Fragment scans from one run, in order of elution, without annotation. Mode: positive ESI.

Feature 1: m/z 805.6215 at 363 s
strong (>30%): 805.619 184.073
weak (<5%): 746.483 622.483 782.562

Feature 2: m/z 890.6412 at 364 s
strong (>30%): 807.570
medium (5-30%): 630.552 806.565 832.585 890.641 184.074
weak (<5%): 629.548

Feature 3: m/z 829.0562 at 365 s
strong (>30%): 645.481 769.474
medium (5-30%): 770.480 646.487 623.499 184.074
weak (<5%): 146.982 770.560

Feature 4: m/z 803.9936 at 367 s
strong (>30%): 782.566 783.574 184.073 784.571 745.475 621.483
medium (5-30%): 758.571 185.078

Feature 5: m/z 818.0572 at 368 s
strong (>30%): 759.566 184.072
medium (5-30%): 784.558 758.561 783.576 745.464 760.581 185.078 804.561 782.584 785.588 758.592 758.515 671.492

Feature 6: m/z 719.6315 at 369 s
strong (>30%): 184.072 185.075
medium (5-30%): 186.077

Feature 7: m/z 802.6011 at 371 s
strong (>30%): 782.565 184.073
medium (5-30%): 219.173 220.180 526.320 479.329 527.335 478.327 478.336 480.340 674.443

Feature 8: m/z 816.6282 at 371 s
strong (>30%): 758.567
medium (5-30%): 184.072

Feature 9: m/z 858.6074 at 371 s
strong (>30%): 858.597 759.567 758.565
medium (5-30%): 184.073

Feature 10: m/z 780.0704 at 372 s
strong (>30%): 759.569 758.565 184.073 760.573
medium (5-30%): 721.477 597.481 185.076
weak (<5%): 575.501

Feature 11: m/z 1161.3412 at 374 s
strong (>30%): 758.565 1161.334 782.566 780.544 781.553 804.549 805.552
medium (5-30%): 759.564 783.570 184.074 759.588 722.488 806.574 760.585

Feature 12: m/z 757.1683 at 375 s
strong (>30%): 184.074
medium (5-30%): 185.077
weak (<5%): 575.499 754.525

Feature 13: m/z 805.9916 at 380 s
strong (>30%): 184.074 785.590 784.583 786.593
medium (5-30%): 747.492 623.500 747.570
weak (<5%): 185.079 146.983 601.516 622.506

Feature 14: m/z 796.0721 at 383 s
strong (>30%): 184.073 784.578 785.583
medium (5-30%): 796.073 623.499 747.492 748.496 624.497 790.573
weak (<5%): 786.589

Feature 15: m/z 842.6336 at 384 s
strong (>30%): 784.584
medium (5-30%): 842.629 184.073

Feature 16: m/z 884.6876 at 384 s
strong (>30%): 785.585 784.579
medium (5-30%): 184.073

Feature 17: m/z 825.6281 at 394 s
strong (>30%): 767.574 184.073 742.570 185.076
medium (5-30%): 186.075 766.568 810.597 822.589 601.521
weak (<5%): 811.612

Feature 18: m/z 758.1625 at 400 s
strong (>30%): 184.073

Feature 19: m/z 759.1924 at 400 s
strong (>30%): 184.073
medium (5-30%): 185.077

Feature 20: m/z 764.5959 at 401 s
strong (>30%): 764.594
medium (5-30%): 184.073 579.531 186.078
weak (<5%): 185.076 187.081

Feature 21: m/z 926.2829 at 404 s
strong (>30%): 926.269 891.221
medium (5-30%): 810.622 786.599 445.113 371.105 429.093 373.101 184.070 372.107 811.613 281.057 357.065 355.075

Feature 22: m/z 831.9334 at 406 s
strong (>30%): 810.598 184.073 811.619 648.570 772.545 649.503
medium (5-30%): 773.510 772.603 811.581 812.615 506.357 812.602 811.557 648.499

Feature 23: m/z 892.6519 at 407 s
strong (>30%): 834.592 526.322 892.648
medium (5-30%): 184.070 832.558 810.599 809.583 632.618 874.639 793.526 609.501
weak (<5%): 792.538 792.574 652.538

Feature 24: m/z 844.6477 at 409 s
strong (>30%): 786.598
medium (5-30%): 184.074
weak (<5%): 810.600

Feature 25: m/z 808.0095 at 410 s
strong (>30%): 786.597 787.599 184.073 788.604
medium (5-30%): 625.516 749.517 787.635 185.072

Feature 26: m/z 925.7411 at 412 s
strong (>30%): 810.598
medium (5-30%): 838.630 184.070 787.590 838.602 786.600

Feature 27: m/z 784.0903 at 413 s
strong (>30%): 184.073
medium (5-30%): 185.076

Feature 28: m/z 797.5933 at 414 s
strong (>30%): 184.073 786.598
medium (5-30%): 185.077 608.569 749.508 625.515

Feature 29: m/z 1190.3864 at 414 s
strong (>30%): 808.582 786.598
medium (5-30%): 787.604 184.074 749.506 809.586

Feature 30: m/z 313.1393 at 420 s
strong (>30%): 149.023 91.056 313.139
medium (5-30%): 205.086 121.029
weak (<5%): 271.126

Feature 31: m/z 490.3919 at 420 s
strong (>30%): 490.390 100.113
medium (5-30%): 391.295 83.086

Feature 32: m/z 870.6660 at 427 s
strong (>30%): 812.614
medium (5-30%): 184.073

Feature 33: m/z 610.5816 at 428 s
strong (>30%): 610.584
medium (5-30%): 575.501 59.064 338.284 339.272 313.258 575.467 593.497
weak (<5%): 337.275 534.524 369.352 312.262 264.274 311.257

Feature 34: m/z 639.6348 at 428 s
strong (>30%): 534.523 312.300 284.274 88.114 264.269 283.265
medium (5-30%): 622.310 311.294 552.516 516.514 516.532

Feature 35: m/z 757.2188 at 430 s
strong (>30%): 184.070

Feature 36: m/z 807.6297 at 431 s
strong (>30%): 807.629
medium (5-30%): 748.556 624.566
weak (<5%): 579.532 184.074 720.549

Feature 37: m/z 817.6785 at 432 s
strong (>30%): 817.674
medium (5-30%): 184.073 759.634 465.343
weak (<5%): 759.573 799.664 761.593 758.575 761.572 758.516 185.075

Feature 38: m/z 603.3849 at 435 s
strong (>30%): 279.118

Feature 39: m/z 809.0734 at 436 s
strong (>30%): 184.072 749.568 625.561 624.567 749.538
medium (5-30%): 721.564 748.559 749.503 580.537 796.598 751.512 750.564 625.586 125.001

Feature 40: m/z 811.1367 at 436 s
strong (>30%): 184.073
medium (5-30%): 793.655

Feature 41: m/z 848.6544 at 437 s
strong (>30%): 848.646
medium (5-30%): 790.618 184.072
weak (<5%): 789.615 185.075

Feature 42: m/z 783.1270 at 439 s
strong (>30%): 184.073
medium (5-30%): 764.627 599.558 776.543 777.571 641.585 723.530 723.486 780.569 781.588 758.592 732.545
weak (<5%): 602.588

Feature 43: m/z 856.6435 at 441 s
strong (>30%): 856.639
medium (5-30%): 184.072 798.630
weak (<5%): 797.510 797.616 739.622 796.639

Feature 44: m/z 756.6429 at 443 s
strong (>30%): 738.619 576.567
medium (5-30%): 615.568 184.072 236.237 365.288 364.294 594.587 558.556
weak (<5%): 224.233 254.245

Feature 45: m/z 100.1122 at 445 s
strong (>30%): 55.058 83.087 100.114

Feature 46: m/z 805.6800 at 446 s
strong (>30%): 805.671
medium (5-30%): 184.073
weak (<5%): 747.612 795.630 796.640 664.574 746.607 773.647 774.649 388.295 746.582

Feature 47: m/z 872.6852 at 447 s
strong (>30%): 814.630
medium (5-30%): 184.073

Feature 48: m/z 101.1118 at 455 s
strong (>30%): 101.115 84.091 56.061
medium (5-30%): 55.057 59.063 56.070
weak (<5%): 83.086 60.048

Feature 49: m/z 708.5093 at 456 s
strong (>30%): 708.505 663.453 607.385
medium (5-30%): 551.321 495.266 667.238 663.491
weak (<5%): 667.210

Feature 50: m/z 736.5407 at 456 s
strong (>30%): 369.350 184.074
medium (5-30%): 734.194 135.115 74.098 701.551 611.262 339.295 74.104 431.296 426.324 575.514 523.480 439.341

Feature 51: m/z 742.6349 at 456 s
strong (>30%): 184.073 100.110
medium (5-30%): 601.510 707.527 683.493 337.273 406.297 627.512 83.083 164.013

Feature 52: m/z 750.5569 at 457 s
strong (>30%): 750.547
medium (5-30%): 184.072 88.114
weak (<5%): 185.074 387.277 663.434 186.074 663.456 390.270 369.367 361.269

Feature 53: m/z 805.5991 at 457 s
strong (>30%): 805.592
medium (5-30%): 385.274 386.278 664.577 420.324 421.323
weak (<5%): 184.073 143.156 747.608 797.627 775.605 185.076 663.559 787.590

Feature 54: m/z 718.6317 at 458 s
strong (>30%): 718.638
medium (5-30%): 100.112 184.071
weak (<5%): 185.080 319.198

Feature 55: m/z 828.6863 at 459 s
strong (>30%): 666.641 648.627 184.073
medium (5-30%): 810.674 787.678 826.003
weak (<5%): 768.523

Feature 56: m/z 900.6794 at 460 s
strong (>30%): 900.668
medium (5-30%): 813.683 184.074
weak (<5%): 602.361 842.672

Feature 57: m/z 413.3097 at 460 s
strong (>30%): 413.310 404.304
medium (5-30%): 162.949 264.279 222.014
weak (<5%): 118.925 100.114 264.266

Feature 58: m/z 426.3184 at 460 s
strong (>30%): 426.319
medium (5-30%): 417.315 264.270 162.947 222.021
weak (<5%): 404.319 184.074 118.919 100.114 384.149 86.098 240.027 193.091 374.375

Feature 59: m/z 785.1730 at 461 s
strong (>30%): 184.073

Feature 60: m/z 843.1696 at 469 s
strong (>30%): 835.668 184.073 836.669 843.167
medium (5-30%): 813.689 776.582 813.663 813.572 791.603 652.600 766.672 784.577 777.568 813.629

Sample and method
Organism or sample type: Homo sapiens
Material: plasma
Method: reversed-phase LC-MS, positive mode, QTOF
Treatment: peak exercise
Clinical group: scleroderma, low risk of PAH
Dataset: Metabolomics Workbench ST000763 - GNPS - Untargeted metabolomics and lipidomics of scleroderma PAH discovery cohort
